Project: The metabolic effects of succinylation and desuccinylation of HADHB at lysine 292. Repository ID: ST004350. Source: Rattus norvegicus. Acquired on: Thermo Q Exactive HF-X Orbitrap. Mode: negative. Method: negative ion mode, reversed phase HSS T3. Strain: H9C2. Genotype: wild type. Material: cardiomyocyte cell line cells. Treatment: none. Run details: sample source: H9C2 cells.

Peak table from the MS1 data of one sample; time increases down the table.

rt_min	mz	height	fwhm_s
0.95	161.0444	1.9e6	13
0.95	376.8237	1.7e6	8
0.96	176.0087	5.4e6	4
0.96	203.0201	5.0e6	5
0.96	101.0232	4.8e6	5
0.96	255.2319	4.2e6	3
0.96	260.9770	3.8e6	3
0.96	355.0046	1.9e6	5
0.96	205.0168	1.8e6	4
0.96	103.0388	1.6e6	5
0.96	113.0233	1.4e6	7
0.96	318.9352	1.4e6	4
0.96	171.1015	1.2e6	5
0.97	168.0422	4.4e6	4
0.97	174.0876	3.5e6	4
0.97	140.0105	3.4e6	12
0.97	183.9618	3.0e6	5
0.97	126.0021	2.5e6	5
0.97	131.0818	2.4e6	3
0.97	168.0272	1.9e6	5
0.97	277.0330	1.9e6	3
0.97	154.0265	1.8e6	3
0.97	127.0502	1.7e6	4
0.97	79.9563	1.7e6	3
0.97	181.0373	1.6e6	5
0.97	355.8415	1.4e6	4
0.97	297.8825	1.3e6	11
0.97	468.9243	1.2e6	7
0.97	241.9215	1.1e6	7
0.99	256.0592	6.0e6	5
0.99	102.0550	5.6e6	4
0.99	225.9851	5.5e6	4
0.99	420.1081	4.9e6	7
0.99	218.1030	4.8e6	4
0.99	130.0610	4.8e6	4
0.99	166.0379	2.9e6	3
0.99	243.9665	2.7e6	3
0.99	266.0039	2.6e6	4
0.99	357.0487	2.1e6	4
0.99	412.9627	2.0e6	6
0.99	227.9821	2.0e6	4
0.99	138.9135	1.5e6	8
0.99	285.9422	1.5e6	8
0.99	217.0481	1.3e6	7
0.99	144.0657	1.1e6	5
0.99	520.6493	8.5e5	5
0.99	150.8913	8.3e5	5
1.00	248.8624	5.8e6	9
1.00	135.0298	5.6e6	314
1.00	386.7143	5.3e6	6
1.00	284.7753	4.8e6	7
1.00	250.8593	4.7e6	9
1.00	136.9165	3.8e6	10
1.00	404.7320	3.3e6	5
1.00	382.7191	3.0e6	6
1.00	288.8161	2.9e6	7
1.00	286.8190	2.9e6	7
1.00	174.8389	2.8e6	4
1.00	342.7325	2.8e6	5
1.00	216.8804	2.8e6	9
1.00	155.8645	2.4e6	9
1.00	258.0567	2.1e6	4
1.00	448.7612	2.0e6	9
1.00	472.7405	2.0e6	9
1.00	508.7170	1.9e6	8
1.00	458.6511	1.9e6	5
1.00	354.7796	1.8e6	9
1.00	426.7111	1.7e6	5
1.00	199.0184	1.6e6	10
1.00	404.6844	1.5e6	4
1.00	586.6141	1.4e6	6
1.00	412.7859	1.4e6	8
1.00	402.7376	1.4e6	7
1.00	244.0217	1.3e6	5
1.00	366.7591	1.2e6	5
1.00	506.7151	1.1e6	7
1.00	142.0502	9.8e5	7
1.00	193.8149	8.5e5	8
1.00	564.6323	8.1e5	7
1.01	197.0215	3.9e6	11
1.01	170.9010	3.7e6	8
1.01	468.6987	3.2e6	8
1.01	252.8563	2.1e6	9
1.01	394.7974	1.6e6	9
1.01	348.7714	1.5e6	8
1.01	522.6446	1.3e6	8
1.01	228.8605	1.2e6	8
1.02	419.1164	2.3e6	6
1.02	94.9308	1.7e6	4
1.02	168.9429	1.0e6	4
1.02	290.8134	9.5e5	7
1.02	132.0114	8.2e5	6
1.04	504.6739	1.8e6	5
1.04	508.6677	1.1e6	7
1.05	466.7021	1.2e6	5
1.06	105.0180	6.1e6	8
1.06	172.8983	1.4e6	8
1.09	154.8683	1.2e6	8
1.09	290.8607	9.5e5	8
1.09	230.8577	9.2e5	7
1.10	229.0481	5.2e6	5
1.10	392.8000	5.1e6	9
1.10	231.0447	2.0e6	7
1.10	354.8274	1.7e6	9
1.10	256.8764	1.3e6	9
1.11	334.8413	6.4e6	10
1.11	198.9172	6.3e6	4
1.11	276.8841	5.7e6	5
1.11	390.8019	5.3e6	9
1.11	452.8036	4.1e6	5
1.11	396.8422	3.7e6	8
1.11	454.8004	3.4e6	10
1.11	283.0517	2.6e6	4
1.11	474.7857	2.3e6	2
1.11	512.7565	1.7e6	4
1.12	434.8645	5.4e6	3
1.12	576.8024	3.8e6	4
1.12	136.8908	3.6e6	5
1.12	168.9900	2.9e6	5
1.12	252.9041	2.7e6	13
1.12	252.4899	2.1e6	4
1.12	80.9622	1.7e6	7
1.12	232.9014	1.7e6	5
1.12	192.0322	1.5e6	5
1.14	187.0386	6.1e6	6
1.14	273.0378	5.5e6	5
1.14	229.0111	4.1e6	4
1.14	185.0214	3.7e6	12
1.14	166.0171	3.2e6	3
1.14	184.0194	3.0e6	6
1.14	412.8817	3.0e6	4
1.14	126.9971	2.8e6	4
1.14	246.0202	2.4e6	4
1.14	628.0549	1.9e6	22
1.14	92.9228	1.6e6	4
1.14	483.9813	1.6e6	16
1.15	341.0397	6.2e6	3
1.15	187.0005	5.2e6	4
1.15	135.0433	5.0e6	4
1.15	362.0506	5.0e6	3
1.15	146.0270	4.5e6	4
1.15	155.0453	4.3e6	4
1.15	184.9851	4.3e6	5
1.15	113.0201	3.9e6	3
1.15	338.9866	3.8e6	4
1.15	111.0075	3.7e6	3
1.15	225.0092	3.7e6	4
1.15	147.0292	3.7e6	4
1.15	216.9183	3.5e6	10
1.15	218.0390	3.3e6	3
1.15	76.5181	3.2e6	4
1.15	166.0504	2.8e6	4
1.15	154.9174	2.6e6	3
1.15	410.0267	2.6e6	4
1.15	292.9232	2.4e6	4
1.15	227.0073	2.4e6	6
1.15	110.9748	2.3e6	3
1.15	481.9758	2.1e6	3
1.15	114.9324	1.8e6	4
1.15	254.0790	1.5e6	11
1.16	114.0264	6.0e6	4
1.16	111.0187	5.9e6	7
1.16	164.0112	5.0e6	4
1.16	466.0147	5.0e6	4
1.16	115.0025	4.8e6	9
1.16	122.0237	4.2e6	3
1.16	782.0621	3.4e6	4
1.16	567.9669	3.2e6	4
1.16	208.0278	2.7e6	4
1.16	160.0603	2.3e6	10
1.16	260.0240	1.7e6	4
1.16	154.9193	1.6e6	7
1.16	117.9275	1.6e6	13
1.17	238.0249	4.2e6	4
1.17	337.0438	3.6e6	6
1.17	448.0062	3.1e6	15
1.17	300.0249	2.8e6	5
1.17	383.1137	2.1e6	4
1.17	166.0082	1.9e6	5
1.17	188.0550	1.5e6	6
1.17	97.2189	1.1e6	6
1.19	228.0019	4.5e6	4
1.19	156.9898	3.8e6	68
1.19	185.9928	2.8e6	5
1.19	118.0286	2.8e6	5
1.19	295.0498	1.6e6	7
1.19	345.9640	1.5e6	5
1.19	283.9632	1.4e6	4
1.20	136.1237	4.1e6	4
1.20	288.0061	3.3e6	6
1.20	390.8026	2.9e6	16
1.20	416.8255	1.5e6	8
1.20	536.7848	1.4e6	4
1.20	439.0252	1.4e6	6
1.20	388.7595	1.2e6	15
1.20	94.9276	1.1e6	7
1.21	235.1072	3.8e6	4
1.21	392.8003	3.0e6	7
1.21	166.0630	2.6e6	7
1.21	328.8033	2.4e6	7
1.21	234.8688	2.1e6	31
1.21	332.7981	1.9e6	13
1.21	210.8413	1.9e6	6
1.21	274.8390	1.8e6	5
1.21	248.8629	1.4e6	11
1.21	208.8445	1.4e6	9
1.21	450.7604	1.3e6	11
1.21	256.8763	1.3e6	7
1.21	102.0268	1.3e6	5
1.21	236.8656	1.2e6	29
1.21	266.8038	1.2e6	16
1.21	510.7617	1.1e6	13
1.21	310.8637	1.0e6	6
1.22	195.0890	4.9e6	5
1.22	250.0465	4.5e6	6
1.22	283.1633	2.5e6	4
1.22	290.2069	2.4e6	4
1.22	257.0897	2.4e6	4
1.22	242.1001	2.0e6	6
1.22	131.0834	1.8e6	6
1.22	268.8008	1.7e6	19
1.22	308.0038	1.7e6	4
1.22	267.0734	1.5e6	4
1.22	270.7976	1.4e6	5
1.22	197.0864	1.3e6	6
1.22	354.8264	1.1e6	16
1.22	412.7851	1.0e6	22
1.22	249.1441	9.2e5	4
1.22	390.7563	9.0e5	21
1.22	522.9526	8.8e5	24
1.22	352.7819	8.6e5	13
1.24	190.0419	3.4e6	5
1.24	318.0604	2.2e6	9
1.24	394.7994	7.9e5	25
1.25	218.1028	5.5e6	19
1.25	282.0832	4.4e6	9
1.25	263.0431	4.4e6	9
1.25	75.0078	1.5e6	13
1.25	208.9825	1.4e6	10
1.25	380.0607	1.3e6	5
1.25	127.0503	1.2e6	157
1.25	115.0581	1.1e6	55
1.25	508.7170	8.1e5	4
1.25	320.0584	7.2e5	8
1.26	146.9822	2.9e6	9
1.26	148.9788	1.1e6	8
1.26	195.8102	9.5e5	20
1.26	96.0080	8.4e5	4
1.26	410.7411	8.0e5	27
1.26	118.0217	8.0e5	13
1.26	89.9948	6.9e5	7
1.27	197.8075	1.3e6	10
1.27	97.9726	8.7e5	10
1.27	227.0666	7.4e5	8
1.27	443.0196	7.2e5	6
1.29	305.0682	5.4e6	4
1.29	655.1058	1.0e6	6
1.29	347.0582	6.1e5	3
1.29	88.0109	4.9e5	7
1.30	401.0165	9.9e5	4
1.30	608.0820	6.8e5	8
1.30	216.9405	5.6e5	10
1.31	238.0247	2.8e6	3
1.31	154.9181	1.1e6	20
1.31	243.1343	6.7e5	4
1.32	161.0444	5.4e6	23
1.32	212.0893	4.5e6	13
1.32	246.0163	4.5e6	6
1.32	281.0361	3.3e6	4
1.32	219.1334	2.1e6	13
1.32	418.0307	6.7e5	5
1.32	131.0839	6.1e5	6
1.32	294.0932	5.4e5	6
1.34	321.1222	1.3e6	3
1.34	514.8068	6.1e5	8
1.34	225.0617	4.9e5	7
1.35	224.1075	3.3e6	7
1.35	174.0221	1.2e6	7
1.35	643.1137	6.2e5	3
1.35	100.0393	5.9e5	13
1.36	305.0525	4.4e6	4
1.36	142.0501	1.8e6	304
1.36	292.8277	1.0e6	23
1.36	177.0397	8.5e5	10
1.36	209.0595	8.0e5	13
1.36	414.7815	7.2e5	20
1.36	532.7423	6.4e5	6
1.36	187.1075	5.4e5	7
1.37	137.0344	1.9e6	7
1.37	144.0653	1.5e6	31
1.37	231.9808	8.5e5	7
1.37	157.0762	8.2e5	4
1.37	277.0337	7.4e5	5
1.39	219.0766	3.8e6	6
1.39	283.9638	7.6e5	5
1.39	225.1113	6.8e5	4
1.39	145.0860	5.9e5	12
1.39	156.0293	4.7e5	7
1.40	254.9018	5.5e5	8
1.40	156.9163	5.2e5	3
1.41	129.0184	4.7e6	11
1.41	159.0290	3.3e6	11
1.41	174.9304	4.9e5	12
1.41	176.9000	4.7e5	3
1.42	283.0675	2.2e6	8
1.42	160.0428	1.3e6	10
1.42	155.0453	7.4e5	8
1.42	154.0500	6.3e5	7
1.42	134.8934	5.7e5	5
1.44	238.9281	9.2e5	16
1.44	512.7627	6.4e5	4
1.44	216.0875	5.6e5	7
1.44	195.0533	4.8e5	25
1.45	96.9804	8.7e5	21
1.45	147.0654	8.5e5	8
1.45	199.8043	4.9e5	10
1.46	236.9308	2.2e6	20
1.46	261.0079	1.6e6	10
1.46	387.0264	1.1e6	18
1.46	242.0794	9.6e5	16
1.46	612.1507	8.4e5	8
1.46	117.0739	7.8e5	22
1.46	204.0039	6.6e5	7
1.46	256.9344	5.9e5	13
1.46	119.9458	5.8e5	13
1.46	145.0972	5.7e5	32
1.47	169.0608	3.8e6	10
1.47	260.9760	2.4e6	19
1.47	258.9135	1.6e6	18
1.47	157.0607	1.3e6	11
1.47	119.0532	7.4e5	37
1.47	112.0550	6.5e5	6
1.47	392.1193	6.1e5	13
1.47	241.0232	4.9e5	4
1.48	118.9682	4.6e6	56
1.48	376.1180	2.2e6	13
1.48	301.0260	1.1e6	7
1.48	485.0919	8.9e5	10
1.48	144.0291	8.0e5	34
1.48	263.0046	7.9e5	7
1.48	403.1077	6.6e5	7
1.48	304.0409	5.6e5	5
1.48	425.0922	5.4e5	4
1.50	239.0253	1.5e6	7
1.50	125.0709	1.1e6	7
1.50	340.9146	8.5e5	13
1.50	362.9809	7.1e5	14
1.51	401.1113	2.1e6	10
1.51	204.0520	1.4e6	7
1.51	323.0082	1.3e6	9
1.51	197.0423	1.1e6	11
1.51	205.0443	9.3e5	8
1.51	172.9978	7.6e5	10
1.51	382.1366	6.6e5	4
1.51	107.0240	6.2e5	10
1.51	118.0563	5.7e5	16
1.51	155.0702	5.7e5	18
1.51	138.9134	5.6e5	3
1.52	145.0496	2.9e6	30
1.52	463.1124	1.4e6	9
1.52	356.1200	1.3e6	19
1.52	298.9301	1.1e6	23
1.52	423.0923	1.1e6	9
1.52	280.9783	9.9e5	20
1.52	75.5156	9.8e5	9
1.52	533.1848	8.8e5	6
1.52	184.0609	7.2e5	19
1.52	285.0521	6.7e5	9
1.52	75.5179	6.4e5	10
1.52	155.0008	5.9e5	6
1.52	183.0039	5.8e5	10
1.52	125.0000	5.2e5	6
1.52	544.9337	5.2e5	7
1.53	198.9747	1.3e6	21
1.53	216.0871	7.2e5	13
1.53	107.0352	7.1e5	13
1.53	316.8714	7.0e5	10
1.53	143.0202	6.0e5	12
1.53	94.0288	5.3e5	26
1.55	151.0422	2.8e6	10
1.55	282.9577	1.4e6	16
1.55	329.0846	8.8e5	10
1.55	154.0614	6.7e5	16
1.56	310.8637	5.7e5	4
1.56	147.0654	5.6e5	22
1.56	232.9013	5.2e5	5
1.56	510.7617	5.2e5	6
1.57	126.0189	4.8e5	6
1.58	424.9755	1.3e6	46
1.60	443.0190	9.8e5	22
1.60	141.0909	5.5e5	3
1.60	576.9134	5.5e5	7
1.61	83.0241	5.5e6	28
1.61	84.0080	1.3e6	18
1.61	96.0080	1.0e6	19
1.61	85.0032	9.6e5	35
1.61	99.0188	7.3e5	16
1.61	328.0586	6.3e5	24
1.61	401.0156	5.8e5	16
1.62	567.9160	6.5e5	13
